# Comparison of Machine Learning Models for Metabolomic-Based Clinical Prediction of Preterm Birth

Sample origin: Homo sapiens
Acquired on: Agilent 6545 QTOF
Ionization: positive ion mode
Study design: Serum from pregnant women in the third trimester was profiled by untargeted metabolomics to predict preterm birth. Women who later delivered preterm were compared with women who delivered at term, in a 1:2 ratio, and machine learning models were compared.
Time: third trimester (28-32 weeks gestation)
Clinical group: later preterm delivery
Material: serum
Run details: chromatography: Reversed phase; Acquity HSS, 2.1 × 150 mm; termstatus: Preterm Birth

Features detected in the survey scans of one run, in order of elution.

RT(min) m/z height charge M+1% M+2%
9.24 593.367 2.8e2 - - -
9.25 511.286 4.2e2 - - -
9.25 397.255 3.9e2 - - -
9.26 116.971 3.8e2 - - -
9.26 571.354 3.5e2 - - -
9.26 439.228 4.1e2 - - -
9.26 92.006 3.7e2 - - -
9.28 282.278 3.5e2 - - -
9.29 227.200 5.8e2 - - -
9.29 121.966 2.9e2 - - -
9.30 305.208 4.7e2 - - -
9.30 279.098 5.7e2 - - -
9.31 388.243 8.4e2 2 43 -
9.31 753.494 4.8e2 - - -
9.31 325.197 4.0e2 - - -
9.31 311.145 2.5e2 - - -
9.31 61.508 3.7e2 - - -
9.31 140.961 3.2e2 - - -
9.32 112.967 3.7e2 - - -
9.33 431.297 8.7e2 - - -
9.33 679.459 6.4e2 1 40 -
9.34 90.976 3.4e2 - - -
9.35 516.305 8.5e2 - - -
9.35 383.166 6.9e2 - - -
9.35 549.341 5.1e2 - - -
9.36 266.639 8.6e2 - - -
9.36 121.966 3.5e2 - - -
9.36 156.965 3.0e2 - - -
9.36 366.229 3.1e2 - - -
9.37 111.020 3.5e2 - - -
9.37 524.851 2.7e2 - - -
9.38 709.469 8.2e2 1 40 -
9.38 511.287 2.9e2 - - -
9.39 105.954 3.3e2 - - -
9.40 527.329 6.3e2 - - -
9.40 100.076 3.5e2 - - -
9.41 90.976 3.4e2 - - -
9.42 274.180 8.5e2 - - -
9.42 439.229 3.5e2 - - -
9.42 527.830 3.3e2 - - -
9.42 310.309 2.8e2 - - -
9.43 414.326 2.7e2 - - -
9.44 161.096 1.0e3 - - -
9.44 666.445 4.4e2 - - -
9.44 378.158 3.5e2 - - -
9.44 401.173 3.5e2 - - -
9.44 311.146 3.5e2 - - -
9.44 393.122 3.4e2 - - -
9.44 228.102 3.2e2 - - -
9.44 366.165 7.3e2 - - -
9.44 259.168 6.5e2 - - -
9.44 360.147 6.0e2 - - -
9.44 178.088 4.8e2 - - -
9.44 227.102 3.9e2 - - -
9.44 367.171 3.6e2 - - -
9.44 217.159 3.6e2 - - -
9.44 121.966 2.9e2 - - -
9.45 298.177 6.3e2 - - -
9.45 220.133 4.5e2 - - -
9.45 247.167 2.7e2 - - -
9.45 291.156 4.6e2 - - -
9.46 305.208 4.8e2 - - -
9.46 665.443 1.1e3 - - -
9.46 502.838 3.9e2 - - -
9.47 332.330 7.6e2 - - -
9.47 505.315 8.9e2 2 64 -
9.47 372.346 3.5e2 - - -
9.49 483.804 5.7e2 - - -
9.51 359.218 3.9e2 - - -
9.51 346.133 1.1e3 - - -
9.51 483.303 1.0e3 - - -
9.51 368.114 7.8e2 - - -
9.51 348.130 6.1e2 - - -
9.51 370.111 4.7e2 - - -
9.51 414.327 2.9e2 - - -
9.52 249.183 8.4e2 - - -
9.52 480.824 5.1e2 - - -
9.52 90.948 2.9e2 - - -
9.53 279.156 4.8e2 - - -
9.53 156.965 3.2e2 - - -
9.54 92.005 4.1e2 - - -
9.55 622.420 4.1e2 - - -
9.56 616.460 2.8e2 - - -
9.56 200.201 5.9e2 - - -
9.57 482.323 9.0e2 - - -
9.57 260.639 3.5e2 - - -
9.58 291.646 3.7e2 - - -
9.58 311.145 3.3e2 - - -
9.58 461.791 6.3e2 - - -
9.58 458.811 5.3e2 - - -
9.58 105.935 3.4e2 - - -
9.59 383.166 5.1e2 - - -
9.59 504.305 3.6e2 - - -
9.60 544.338 9.5e2 1 24 -
9.60 566.320 3.1e2 - - -
9.60 622.389 3.8e2 - - -
9.60 121.966 3.4e2 - - -
9.61 347.160 1.0e3 - - -
9.61 377.172 2.7e2 - - -
9.62 119.959 3.6e2 - - -
9.63 90.976 3.1e2 - - -
9.63 92.006 4.2e2 - - -
9.63 335.218 3.4e2 - - -
9.64 526.301 8.1e2 - - -
9.64 69.994 7.1e2 - - -
9.64 271.137 4.1e2 - - -
9.65 500.273 8.3e2 - - -
9.65 258.623 6.2e2 - - -
9.65 453.244 5.1e2 - - -
9.65 291.231 6.9e2 - - -
9.65 285.101 3.8e2 - - -
9.65 572.435 2.9e2 - - -
9.65 310.309 2.3e2 - - -
9.66 179.107 5.1e2 - - -
9.66 111.020 4.3e2 - - -
9.66 140.961 3.8e2 - - -
9.67 485.309 2.8e2 - - -
9.67 235.168 2.7e2 - - -
9.67 600.375 5.3e2 2 56 -
9.67 524.274 4.3e2 - - -
9.67 61.508 2.8e2 - - -
9.68 436.798 4.7e2 - - -
9.68 414.327 2.8e2 - - -
9.68 578.363 5.9e2 2 69 -
9.68 270.622 3.2e2 - - -
9.71 200.201 9.6e2 - - -
9.71 568.337 9.2e2 1 34 -
9.71 414.786 4.4e2 - - -
9.72 289.631 5.0e2 - - -
9.72 590.320 4.0e2 - - -
9.72 311.145 3.4e2 - - -
9.72 619.256 3.2e2 - - -
9.72 288.633 1.1e3 2 45 -
9.72 604.290 7.6e2 - - -
9.72 610.307 6.8e2 - - -
9.73 539.313 7.9e2 2 48 -
9.73 287.633 7.3e2 - - -
9.73 627.297 4.9e2 - - -
9.73 358.367 3.2e2 - - -
9.74 287.131 9.7e2 - - -
9.74 621.280 3.0e2 - - -
9.74 299.218 5.5e2 - - -
9.75 417.765 5.2e2 - - -
9.75 811.536 4.0e2 - - -
9.75 107.950 2.7e2 - - -
9.76 368.194 2.9e2 - - -
9.77 417.263 1.1e3 - - -
9.77 219.195 5.6e2 - - -
9.77 112.967 2.6e2 - - -
9.78 121.966 2.7e2 - - -
9.78 273.110 8.3e2 - - -
9.79 307.165 4.3e2 - - -
9.79 553.871 4.0e2 - - -
9.79 326.377 1.0e3 - - -
9.79 556.349 7.6e2 2 73 -
9.80 377.171 4.0e2 - - -
9.81 291.192 4.0e2 - - -
9.81 154.967 2.9e2 - - -
9.81 411.271 5.4e2 - - -
9.81 454.291 5.3e2 - - -
9.81 119.959 2.5e2 - - -
9.82 534.337 1.0e3 - - -
9.82 767.511 6.9e2 - - -
9.82 314.341 4.4e2 - - -
9.82 92.503 5.2e2 - - -
9.83 311.145 3.0e2 - - -
9.83 279.194 3.7e2 - - -
9.83 68.993 2.9e2 - - -
9.85 534.838 5.5e2 - - -
9.85 531.858 4.7e2 - - -
9.85 737.500 4.2e2 - - -
9.86 553.870 2.5e2 - - -
9.87 768.513 2.6e2 - - -
9.87 395.250 1.1e3 2 43 -
9.88 101.071 3.3e2 - - -
9.88 90.976 3.1e2 - - -
9.88 414.328 2.8e2 - - -
9.89 111.020 4.4e2 - - -
9.90 510.347 3.3e2 - - -
9.91 382.403 3.5e2 - - -
9.92 121.966 3.4e2 - - -
9.92 117.959 7.0e2 - - -
9.92 373.236 3.0e2 - - -
9.92 247.167 2.8e2 - - -
9.93 651.409 3.2e2 - - -
9.94 197.593 3.7e2 - - -
9.95 489.338 8.0e2 - - -
9.95 107.966 4.6e2 - - -
9.95 154.966 3.0e2 - - -
9.95 218.106 3.9e2 - - -
9.96 315.195 4.5e2 - - -
9.97 723.484 1.0e3 1 37 -
9.97 161.096 9.7e2 - - -
9.97 512.825 6.2e2 - - -
9.97 509.845 5.9e2 - - -
9.97 90.976 2.8e2 - - -
9.97 332.221 8.0e2 - - -
9.97 274.180 5.7e2 - - -
9.97 328.179 5.1e2 - - -
9.98 249.184 1.0e3 - - -
